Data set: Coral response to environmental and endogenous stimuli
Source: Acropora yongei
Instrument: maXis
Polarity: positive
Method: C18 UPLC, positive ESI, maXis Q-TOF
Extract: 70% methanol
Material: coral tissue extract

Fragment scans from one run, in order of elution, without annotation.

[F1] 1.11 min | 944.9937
944.9941/100%
935.4139/31%
656.7158/30%
923.3346/26%
589.9464/21%
925.3494/16%

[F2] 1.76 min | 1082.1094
144.0793/100%
161.1072/75%
162.1097/42%
145.0847/33%
115.0550/13%
143.0666/11%
157.0837/10%
145.8604/9%
944.9821/9%
335.2822/8%
923.0080/8%
918.6297/7%
129.0525/7%
847.7780/6%
881.7903/6%
922.0107/6%
943.9791/6%
146.1442/5%

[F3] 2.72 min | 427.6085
136.0616/100%
112.0486/36%
216.0889/19%
202.0678/18%
357.8679/16%
367.3722/15%
271.1054/15%
162.0181/14%
391.6701/14%
192.0835/13%
277.1317/13%
95.0239/13%
214.0775/13%
261.0232/13%
314.0776/13%
399.4835/12%
421.9176/12%
137.0679/12%

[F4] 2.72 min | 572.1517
152.0559/100%
153.0595/26%
136.0643/16%
447.1038/16%
380.8946/14%
129.0977/13%
358.2256/13%
161.0595/12%
225.0793/12%
309.1278/11%
489.3774/11%
265.1161/11%
240.1381/10%
422.1179/10%
152.1495/9%
482.8309/9%
154.1073/6%
153.8406/6%

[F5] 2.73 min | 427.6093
136.0616/100%
216.0879/43%
112.0490/22%
332.0783/17%
217.0892/16%
192.0757/9%
336.0551/9%
87.0599/8%
243.0427/8%
290.0556/8%
326.9280/8%
159.9652/8%
392.4267/8%
202.0536/8%
234.0981/8%
388.0825/8%
112.0732/8%
385.9527/8%

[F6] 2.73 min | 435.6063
152.0556/100%
136.0618/58%
192.0739/33%
332.0772/28%
137.0679/27%
216.0886/25%
290.0484/20%
428.2899/19%
157.1386/19%
134.0327/19%
316.1619/19%
153.0419/18%
397.8622/17%
415.1915/17%
112.0512/17%
292.0639/17%
304.6790/16%
364.1789/16%

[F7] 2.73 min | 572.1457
152.0558/100%
216.0914/15%
207.0779/12%
259.1073/12%
101.1110/11%
112.0522/11%
250.9492/11%
133.0553/10%
462.8692/10%
153.0502/10%
178.1362/10%
110.0326/9%
168.0644/9%
337.1432/9%
189.1135/9%
119.9583/9%
197.0245/9%
136.0584/8%

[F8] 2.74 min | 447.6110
136.0617/100%
152.0571/72%
216.0859/22%
332.0816/21%
137.0662/18%
129.1007/17%
217.2074/16%
317.6712/15%
179.0218/14%
332.9758/14%
359.3754/14%
370.2195/14%
385.8901/14%
404.9154/14%
329.0509/13%
400.4387/13%
156.0751/13%
203.1414/13%

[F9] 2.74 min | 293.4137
136.0612/100%
115.9619/11%
252.9552/11%
216.0914/11%
137.0636/10%
177.0064/10%
183.0139/10%
151.0346/10%
282.1369/10%
94.0390/9%
152.0587/9%
229.9934/9%
235.1620/9%
286.0480/9%
137.0465/9%
223.0804/9%
269.1788/9%
115.0764/9%

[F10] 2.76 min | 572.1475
152.0577/100%
492.8396/13%
134.0465/13%
391.9223/12%
153.0593/12%
412.1639/12%
540.7603/12%
127.0684/11%
112.0543/10%
405.1117/9%
348.9193/9%
208.0810/9%
152.8475/9%
436.8869/8%
161.0595/8%
135.0253/8%
136.0563/8%
127.0482/8%

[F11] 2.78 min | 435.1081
136.0616/100%
216.0891/50%
137.0645/24%
129.1001/14%
412.0308/14%
398.3827/11%
152.0603/11%
161.0595/11%
112.0542/10%
352.8673/10%
203.1046/10%
321.1231/10%
417.1649/10%
155.0923/9%
306.9102/9%
314.0637/9%
101.0691/9%
298.1975/9%

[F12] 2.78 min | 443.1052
152.0565/100%
136.0609/79%
126.0654/28%
135.0298/23%
226.1706/23%
240.1214/22%
290.9258/21%
371.3848/21%
332.8453/20%
356.7321/20%
107.0327/19%
338.1158/19%
340.9728/19%
216.0910/19%
387.1620/18%
289.9795/17%
127.0496/17%
427.1871/17%

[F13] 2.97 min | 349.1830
349.1836/100%
264.9022/12%
264.0057/11%
129.1035/11%
214.9052/10%
250.9239/10%
269.1167/10%
322.8887/10%
141.0433/9%
257.2461/9%
172.9262/9%
143.1189/9%
152.9877/9%
345.7887/9%
281.0414/8%
216.0386/8%
123.1111/8%
293.1293/8%

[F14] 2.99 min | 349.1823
349.1824/100%
194.9740/14%
275.9075/13%
195.1241/12%
208.0782/12%
213.9466/12%
196.9157/12%
293.1591/12%
211.9428/11%
249.0457/11%
133.0324/11%
214.9141/11%
220.9159/11%
120.0805/11%
110.0724/10%
219.0181/10%
296.1767/10%
207.0833/10%

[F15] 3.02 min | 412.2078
184.0743/100%
229.1525/16%
129.1057/13%
337.6847/10%
350.8928/10%
136.1076/10%
368.2163/10%
152.0491/10%
182.1137/10%
332.1489/10%
381.2254/10%
175.1186/10%
275.1414/10%
255.0997/9%
341.0540/9%
120.0781/9%
125.0037/9%
132.0816/9%

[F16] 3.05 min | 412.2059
184.0728/100%
112.0881/26%
267.1326/15%
338.6618/14%
171.0395/13%
238.9557/13%
267.2334/13%
171.1489/13%
194.1164/13%
257.1667/12%
110.0704/12%
165.0571/12%
141.0991/11%
229.9183/11%
328.8973/11%
144.0662/11%
169.1319/11%
307.1475/11%

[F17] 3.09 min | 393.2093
393.2103/100%
186.0926/40%
120.0830/25%
289.1463/22%
224.1160/21%
116.0311/21%
255.0390/21%
348.1948/21%
101.9493/20%
238.0457/20%
201.0902/19%
304.2104/19%
227.0152/18%
274.0066/18%
282.1938/18%
338.8775/18%
354.1880/18%
163.0381/18%

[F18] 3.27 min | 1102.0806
181.0816/100%
944.0102/18%
944.9975/18%
608.1681/15%
945.9981/15%
963.7026/13%
182.0783/12%
953.9168/8%
181.1102/8%
906.7557/7%
846.1044/5%
947.0635/5%

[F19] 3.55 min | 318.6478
120.0804/100%
156.0793/55%
223.0803/31%
110.0707/30%
171.0679/20%
102.0437/19%
231.9563/18%
250.0861/17%
189.1326/16%
246.0334/16%
249.1114/16%
238.9430/16%
297.9567/16%
252.9044/15%
224.9539/15%
122.0885/14%
261.0971/14%
285.1903/14%

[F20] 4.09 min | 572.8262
448.2787/100%
572.8217/37%
424.6570/27%
519.1874/22%
105.0592/21%
533.2433/21%
166.0556/21%
517.8143/21%
555.1551/20%
491.5770/19%
364.1753/19%
442.3072/19%
399.7444/19%
356.2098/18%
384.2423/18%
563.8295/18%
570.2899/17%
469.9265/16%

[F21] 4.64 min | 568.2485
277.1797/100%
352.2254/27%
137.0593/26%
383.2401/22%
351.2175/20%
120.0805/14%
250.1873/14%
413.4014/13%
465.2789/11%
249.1816/11%
442.9898/11%
193.1166/10%
221.1882/10%
499.2935/10%
111.0454/10%
138.0601/10%
364.2096/10%
104.1047/10%

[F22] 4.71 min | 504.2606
504.2639/100%
486.2383/26%
342.1876/18%
486.2537/16%
457.1921/13%
121.0988/11%
130.0537/11%
141.1426/11%
467.8190/11%
209.0783/11%
304.1653/11%
144.0132/10%
449.2652/10%
142.0520/10%
191.1029/10%
390.7884/10%
213.1264/10%
353.8846/10%

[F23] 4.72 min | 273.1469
244.1285/100%
253.1393/98%
117.9981/92%
210.9554/82%
231.1368/82%
99.9875/73%
172.0741/65%
96.0860/61%
162.9110/58%
267.1192/58%
190.0808/57%
198.0930/56%
215.2701/55%
235.1220/55%
256.9399/55%
152.9582/55%
216.1703/55%
147.0815/54%

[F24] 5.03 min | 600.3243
184.0737/100%
257.2037/14%
124.9965/12%
175.9677/12%
258.2051/12%
488.2122/11%
146.1011/11%
353.3912/11%
407.0854/11%
501.1990/11%
315.1653/10%
258.0996/10%
537.8401/10%
153.0864/10%
284.1768/9%
274.1651/9%
288.1864/9%
179.1019/9%

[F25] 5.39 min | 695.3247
695.3265/100%
107.9653/22%
577.3881/19%
216.1381/16%
611.2933/15%
520.8572/14%
391.2173/13%
545.8255/13%
549.4208/12%
575.2906/12%
102.0517/12%
153.0887/12%
337.0993/12%
554.8218/12%
482.8484/11%
520.5211/11%
123.0801/11%
195.1073/11%

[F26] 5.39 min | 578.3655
578.3682/100%
560.3603/59%
104.1064/40%
184.0764/21%
178.1052/16%
561.3604/15%
119.0837/13%
274.0526/13%
576.3652/12%
295.1465/12%
477.2323/12%
228.1290/11%
358.9756/11%
107.9674/10%
576.2983/10%
132.1020/10%
378.2386/10%
399.2476/10%

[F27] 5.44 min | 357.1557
228.0568/100%
156.0359/96%
276.1289/92%
147.0318/50%
357.1586/49%
158.9953/43%
293.0530/41%
311.0651/31%
237.0642/21%
131.0024/20%
149.0125/19%
177.0056/19%
275.1211/18%
219.0495/17%
316.1697/17%
161.0698/14%
173.0147/14%
217.0373/14%

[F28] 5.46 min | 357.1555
156.0356/100%
228.0561/85%
276.1294/73%
293.0532/61%
357.1543/55%
147.0329/39%
182.0330/35%
237.0616/35%
131.0007/24%
203.0253/21%
275.1295/20%
195.1009/19%
97.0249/18%
170.0779/18%
168.0389/18%
294.0579/18%
158.9956/17%
312.0667/17%

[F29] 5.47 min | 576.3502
104.1059/100%
560.3554/92%
576.3492/81%
132.1018/60%
561.3661/31%
401.4674/22%
184.0781/19%
357.1558/19%
415.9061/18%
195.1187/17%
229.1254/17%
463.1353/17%
306.1494/16%
340.8591/16%
302.8932/15%
387.1310/15%
439.3576/15%
449.3123/15%

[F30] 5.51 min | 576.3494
576.3521/100%
104.1071/45%
132.1020/24%
560.3391/14%
307.2556/12%
421.4645/12%
184.0772/10%
415.1596/10%
266.0505/10%
482.8621/10%
105.1079/10%
178.1125/10%
234.1258/10%
338.2590/10%
286.1191/9%
376.2060/9%
427.3724/9%
442.2029/9%

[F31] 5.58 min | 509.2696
509.2703/100%
277.1589/15%
307.1443/14%
165.1723/14%
119.0905/12%
263.1987/12%
388.3932/12%
376.8900/11%
270.9562/11%
429.9687/10%
356.1616/10%
414.8925/10%
361.0192/10%
319.1208/10%
139.0817/9%
253.1045/9%
352.1430/9%
260.0409/9%

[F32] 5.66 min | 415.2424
119.0849/100%
105.0717/18%
91.0545/17%
200.9973/16%
133.0624/15%
241.9646/14%
348.9049/14%
171.1229/14%
359.2251/13%
107.0864/13%
145.1117/13%
253.9472/13%
289.1467/13%
111.0413/12%
223.9295/12%
120.0872/12%
310.2701/12%
193.1196/12%

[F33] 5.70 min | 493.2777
117.0692/100%
119.0846/87%
131.0851/64%
173.1338/63%
127.0374/57%
109.0279/45%
105.0690/44%
91.0561/44%
159.1188/43%
133.0989/40%
107.0842/39%
145.0500/36%
331.2274/36%
97.0278/32%
155.0802/31%
129.0567/29%
199.1469/28%
161.1320/28%

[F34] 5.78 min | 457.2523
457.2544/100%
184.0717/11%
275.1248/10%
268.1093/9%
429.0652/9%
341.1744/9%
371.1013/8%
294.0846/8%
346.2372/8%
172.0326/8%
455.3352/7%
215.0605/7%
310.1018/7%
353.2453/7%
111.0434/7%
161.1330/7%
321.1751/7%
213.0396/7%

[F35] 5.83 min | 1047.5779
535.2878/100%
536.2925/60%
533.2733/23%
537.2891/22%
535.3405/19%
129.0572/16%
538.3248/16%
558.3533/16%
809.3943/16%
806.2720/15%
524.3063/15%
564.3037/14%
532.2883/14%
986.4228/13%
600.8439/13%
104.1036/13%
331.2220/13%
933.0001/12%

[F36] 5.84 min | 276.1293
156.0341/100%
131.0011/86%
147.0307/83%
149.0104/47%
191.0204/32%
105.0684/29%
158.9995/27%
98.9747/26%
123.1155/26%
112.9891/25%
188.9659/23%
166.0274/19%
124.0513/19%
207.0678/18%
133.0576/18%
146.0648/18%
118.0284/17%
230.9543/17%

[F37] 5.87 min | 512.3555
104.1060/100%
512.3596/91%
132.0991/28%
97.0661/23%
202.1331/16%
138.1046/16%
291.1615/15%
261.0275/15%
252.1205/15%
163.1145/14%
216.1033/14%
174.1402/14%
319.1820/14%
393.8161/14%
105.1184/14%
178.1058/14%
317.1291/14%
147.1151/13%

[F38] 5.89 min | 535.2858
535.2871/100%
104.1063/17%
132.1006/15%
179.1071/4%
156.0355/4%
184.0713/3%
195.1046/3%
105.1091/3%
107.9716/3%
205.1575/3%
417.8033/3%
268.1286/3%
276.1353/3%
374.2337/3%
532.7747/3%
373.2202/3%
395.2666/3%
474.7014/3%

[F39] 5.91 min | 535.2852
535.2825/100%
104.1076/32%
132.1001/19%
105.1097/15%
233.0822/9%
133.1058/9%
407.8240/9%
433.9385/8%
332.9359/8%
105.0714/7%
533.2594/7%
363.2036/7%
403.2552/7%
517.3478/7%
517.4700/7%
171.0289/7%
237.1469/7%
311.0693/7%

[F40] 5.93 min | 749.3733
749.3696/100%
665.4451/10%
418.8614/9%
374.2049/9%
383.1628/9%
383.6689/9%
549.8502/9%
159.0228/9%
345.1563/9%
402.8837/8%
247.1335/8%
201.1184/8%
487.3017/8%
569.6625/8%
578.3210/8%
619.2607/7%
356.8973/7%
338.9654/7%

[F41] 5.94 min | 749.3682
749.3670/100%
403.2480/23%
491.2640/19%
517.2216/16%
659.8515/15%
645.9389/15%
713.7854/15%
460.0481/14%
635.2505/14%
539.3733/14%
184.0737/14%
309.1562/14%
495.8690/14%
670.7492/13%
353.2302/13%
461.1714/13%
356.8713/12%
435.2292/12%

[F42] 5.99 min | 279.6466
240.0973/100%
184.0741/99%
125.0003/62%
112.9908/44%
181.0243/40%
251.1170/36%
104.1061/35%
133.0556/35%
185.0771/33%
221.0939/32%
186.1264/31%
204.0165/31%
250.1089/28%
155.0356/27%
167.0422/26%
174.9503/26%
243.1395/26%
168.0468/25%

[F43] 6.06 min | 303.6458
184.0744/100%
212.2379/69%
124.9988/62%
240.0995/55%
213.2368/51%
181.0269/48%
180.9550/38%
198.9765/31%
261.1957/26%
161.9322/26%
168.0749/26%
223.9166/25%
136.9333/24%
91.0553/22%
104.1047/22%
192.0534/21%
192.9590/21%
273.0037/21%

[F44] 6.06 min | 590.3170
184.0735/100%
531.2437/46%
146.9812/36%
407.2575/26%
186.0733/21%
532.2579/21%
185.0777/18%
590.3176/15%
405.2962/14%
542.8592/13%
351.2021/13%
385.2843/13%
258.1104/12%
164.9931/11%
214.1534/11%
387.2792/11%
149.1355/11%
193.0807/11%

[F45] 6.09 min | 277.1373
131.0012/100%
156.0360/70%
149.0115/56%
147.0302/37%
112.9917/35%
138.0242/32%
203.0175/27%
136.9888/25%
207.0690/24%
211.9816/24%
175.0237/23%
219.1801/20%
132.0266/19%
165.0378/19%
93.0651/19%
167.0188/19%
189.0042/19%
191.0301/19%

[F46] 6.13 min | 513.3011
513.3030/100%
187.1540/6%
165.1672/6%
397.3830/6%
414.8520/5%
259.0790/5%
351.2585/5%
125.0310/5%
145.0950/5%
378.3363/5%
416.4952/5%
226.9468/5%
507.8061/5%
261.2310/5%
290.0038/5%
393.2126/5%
259.2104/5%
190.9960/4%

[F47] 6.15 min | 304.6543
184.0726/100%
240.0996/85%
124.9974/45%
181.0261/32%
241.1030/26%
112.9904/25%
104.1056/23%
162.9443/22%
136.9293/19%
160.1192/17%
228.9802/16%
158.0369/16%
185.0746/16%
166.0617/15%
233.0821/14%
119.0840/11%
280.0788/11%
191.0593/11%

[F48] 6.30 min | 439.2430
439.2469/100%
314.2050/23%
266.2822/23%
329.1271/19%
99.0862/18%
222.8993/16%
348.1023/16%
111.0434/16%
339.1710/16%
98.9844/16%
352.7890/15%
403.1438/15%
121.1005/15%
124.9930/15%
229.0259/15%
365.2033/15%
184.0728/15%
186.0745/15%

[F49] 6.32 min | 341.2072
160.1167/100%
186.1270/98%
254.9410/82%
181.1057/75%
93.0674/72%
156.0904/71%
143.0860/64%
146.0954/63%
200.1491/63%
105.0694/62%
121.1013/62%
135.0834/61%
219.1362/60%
130.0721/59%
147.1142/59%
226.1530/59%
271.1978/56%
316.9629/56%

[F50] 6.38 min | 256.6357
136.9309/100%
192.9551/67%
210.9639/56%
154.9424/49%
176.9592/32%
228.9815/31%
140.0339/24%
162.1148/24%
154.0632/22%
181.0570/21%
102.0942/20%
120.9437/20%
120.0284/20%
198.9660/19%
118.9203/18%
240.1727/17%
172.9470/17%
162.9554/16%

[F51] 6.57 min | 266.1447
98.9849/100%
156.0331/35%
240.0614/22%
147.0286/21%
195.1354/20%
131.0612/20%
109.0247/20%
143.0263/20%
148.0294/20%
123.1156/19%
184.9497/19%
151.0030/18%
124.9908/18%
158.0282/17%
166.0660/17%
146.0049/17%
205.9480/16%
147.0552/16%

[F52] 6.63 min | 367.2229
169.1008/100%
350.3374/93%
235.9717/77%
156.0903/70%
96.1057/69%
151.0715/69%
240.1045/68%
315.1617/68%
191.0288/66%
170.1479/64%
261.9085/62%
195.0297/61%
219.1154/61%
146.1058/60%
299.1745/60%
92.9903/59%
177.1470/59%
131.0840/58%

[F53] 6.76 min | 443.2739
443.2768/100%
317.1259/25%
184.0704/24%
153.0570/15%
243.1147/15%
386.8416/15%
271.1192/14%
370.2585/14%
441.3459/14%
394.9351/13%
109.0997/12%
266.2813/12%
327.0152/12%
385.2072/12%
403.7759/12%
357.1388/12%
365.1489/12%
441.2456/12%

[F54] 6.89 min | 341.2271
137.0598/100%
138.0630/36%
111.0452/27%
125.0572/25%
231.1760/24%
157.1074/21%
177.9160/16%
147.0824/16%
126.0611/16%
151.1133/15%
240.2465/15%
151.0740/15%
254.0233/15%
109.0655/15%
161.0976/15%
182.0114/14%
282.1607/14%
203.1797/14%

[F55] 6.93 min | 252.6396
136.9313/100%
154.9415/84%
193.9654/26%
102.9276/25%
118.9199/25%
164.9600/19%
172.9495/18%
180.9283/14%
230.0602/14%
194.9408/13%
237.1196/12%
97.9918/12%
188.9004/11%
147.9979/11%
180.9577/11%
99.9897/11%
124.0115/11%
197.9841/11%

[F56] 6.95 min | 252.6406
136.9314/100%
154.9398/41%
118.9222/40%
172.9527/35%
193.9645/24%
174.9539/16%
212.9972/13%
171.0893/13%
194.9689/13%
211.9749/13%
102.9245/12%
131.0009/12%
197.0084/12%
123.1136/12%
93.9043/11%
170.9357/11%
192.9595/11%
120.0895/11%

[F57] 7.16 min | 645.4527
645.4540/100%
104.1087/54%
150.1259/26%
401.2191/26%
419.9041/25%
461.3669/25%
571.1685/25%
343.1843/24%
184.0792/23%
492.5959/23%
406.7952/23%
178.1014/22%
252.1452/22%
106.1162/22%
317.2169/20%
643.3452/20%
355.2295/19%
643.5623/19%

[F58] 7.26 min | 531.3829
531.3882/100%
226.9502/21%
367.2176/19%
188.9584/18%
343.2050/18%
404.0166/16%
192.0733/15%
471.3574/15%
220.0420/14%
281.0094/13%
398.1458/13%
366.1618/12%
421.1758/12%
505.3211/12%
435.1683/11%
475.3364/11%
371.1867/10%
420.8164/10%

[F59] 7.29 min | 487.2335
367.1957/100%
368.1931/22%
445.2892/18%
385.2076/17%
407.0419/13%
314.8020/11%
213.1183/11%
294.3104/10%
369.1990/10%
135.0118/10%
224.1554/10%
178.0225/10%
274.8745/9%
197.0502/9%
99.0507/9%
392.2269/9%
176.0313/8%
247.0873/8%

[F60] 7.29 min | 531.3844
531.3855/100%
238.1016/15%
410.3127/14%
351.2215/13%
110.1019/12%
262.9148/12%
117.0815/12%
470.8816/12%
177.0838/11%
301.2163/11%
197.0474/11%
249.1657/11%
317.1829/11%
104.1029/10%
144.0160/10%
258.9351/10%
333.2383/10%
354.1965/9%

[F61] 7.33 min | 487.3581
367.1960/100%
487.3553/65%
176.9934/32%
368.1961/30%
404.2817/21%
185.0064/20%
341.1750/17%
445.2698/17%
383.0419/16%
366.1797/15%
371.1586/15%
278.9738/15%
303.2326/15%
269.0942/14%
308.0409/14%
311.3013/13%
422.8219/13%
311.1398/13%

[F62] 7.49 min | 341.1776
341.1782/100%
117.0717/28%
193.0562/21%
119.0176/20%
141.0718/20%
241.0753/16%
261.0878/16%
171.0707/15%
111.9870/15%
151.0054/15%
225.1094/15%
245.0936/14%
291.1093/14%
140.0125/13%
184.0359/13%
197.1337/13%
264.0939/13%
183.0349/13%

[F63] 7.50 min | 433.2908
433.2902/100%
415.2764/43%
401.2617/27%
322.1744/19%
150.1044/19%
431.2762/18%
221.1379/17%
197.0694/17%
138.9830/16%
333.1941/16%
77.8789/16%
220.0266/16%
252.1331/16%
286.1830/16%
116.0606/15%
347.1877/15%
385.2692/15%
158.9777/15%

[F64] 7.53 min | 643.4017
341.1807/100%
342.1832/17%
491.3392/16%
117.0684/15%
198.0681/14%
341.2377/13%
288.9166/13%
359.1856/13%
311.2558/12%
431.2527/12%
233.0674/12%
269.1531/11%
273.7698/11%
341.9218/11%
627.1759/11%
270.9748/11%
219.1095/10%
343.8123/10%

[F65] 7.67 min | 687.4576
355.2253/100%
356.2254/27%
357.2294/13%
281.1715/10%
184.0740/9%
329.1735/9%
423.8531/9%
310.9148/9%
375.1832/8%
685.4606/8%
485.2345/8%
418.1528/8%
557.8117/8%
359.2420/8%
687.4628/8%
512.4614/8%
531.8467/7%
587.4014/7%

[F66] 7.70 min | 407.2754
407.2767/100%
295.1492/50%
149.0965/12%
263.1145/12%
149.0358/11%
136.9306/10%
296.1601/10%
150.0189/9%
179.1417/9%
184.0628/9%
104.0640/9%
197.0134/9%
242.9218/9%
281.1726/9%
344.9124/8%
269.1006/8%
260.9366/8%
297.1776/8%

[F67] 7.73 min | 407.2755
407.2736/100%
295.1489/62%
281.1707/39%
328.0515/20%
229.0556/19%
169.0487/17%
374.2855/17%
194.1105/16%
321.0496/16%
344.2213/16%
285.1465/15%
405.2076/14%
296.1472/14%
205.0775/14%
318.1713/14%
109.0993/13%
97.1012/13%
184.0734/13%

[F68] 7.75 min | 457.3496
457.3445/100%
295.1945/22%
323.2718/18%
331.2206/18%
289.1328/18%
365.2737/17%
411.2071/17%
370.8824/15%
324.8839/14%
205.1547/14%
178.0167/13%
419.3219/13%
197.1112/12%
354.1394/12%
155.0055/11%
433.2673/11%
318.9247/10%
101.9493/10%

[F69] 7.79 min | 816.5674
184.0728/100%
816.5727/33%
620.4445/24%
510.1848/20%
185.0801/20%
461.3207/19%
428.2406/19%
796.5487/18%
373.2261/18%
613.1254/18%
462.8651/17%
443.8739/16%
781.5545/16%
544.0698/16%
611.5397/16%
577.8763/15%
243.9372/15%
799.5833/14%

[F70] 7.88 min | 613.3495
553.3212/100%
211.1503/59%
535.3139/57%
149.0577/56%
313.1953/55%
319.2111/50%
199.1465/50%
93.0703/48%
223.1479/48%
145.0979/47%
209.1260/46%
175.0747/42%
249.1683/42%
366.1986/42%
517.3099/42%
199.1123/40%
195.1168/40%
213.1635/39%

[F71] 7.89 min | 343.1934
343.1942/100%
206.0593/23%
110.9751/22%
105.0061/19%
170.0155/16%
153.0248/16%
181.0835/16%
197.0470/16%
211.0671/16%
238.1195/16%
240.9902/16%
165.0201/16%
215.0746/16%
242.2617/16%
251.0976/16%
149.1048/16%
165.0609/16%
129.9907/15%

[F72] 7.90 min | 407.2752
281.1696/100%
407.2787/72%
171.1120/38%
203.1780/25%
297.1634/25%
343.1924/23%
161.1301/21%
217.0693/19%
111.0809/19%
126.0496/19%
169.0445/18%
295.1469/18%
149.1279/18%
133.0712/18%
137.1237/18%
251.0909/18%
107.0877/17%
104.8551/17%

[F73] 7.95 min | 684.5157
684.5201/100%
297.1997/47%
131.0838/35%
682.4451/34%
175.1428/20%
297.2290/20%
671.8777/20%
141.0173/18%
213.1816/18%
119.0859/18%
327.1656/18%
149.0892/17%
208.1470/17%
147.1202/16%
211.1409/16%
325.2722/16%
329.2134/16%
262.9237/16%

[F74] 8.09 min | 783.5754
403.2801/100%
404.2829/53%
385.2646/27%
401.2791/19%
619.8447/17%
608.7369/15%
226.9617/13%
405.2872/12%
442.9012/12%
184.0703/11%
637.6844/11%
737.3055/11%
407.2723/11%
294.9276/11%
378.9122/10%
510.9531/10%
571.7825/10%
277.1746/10%
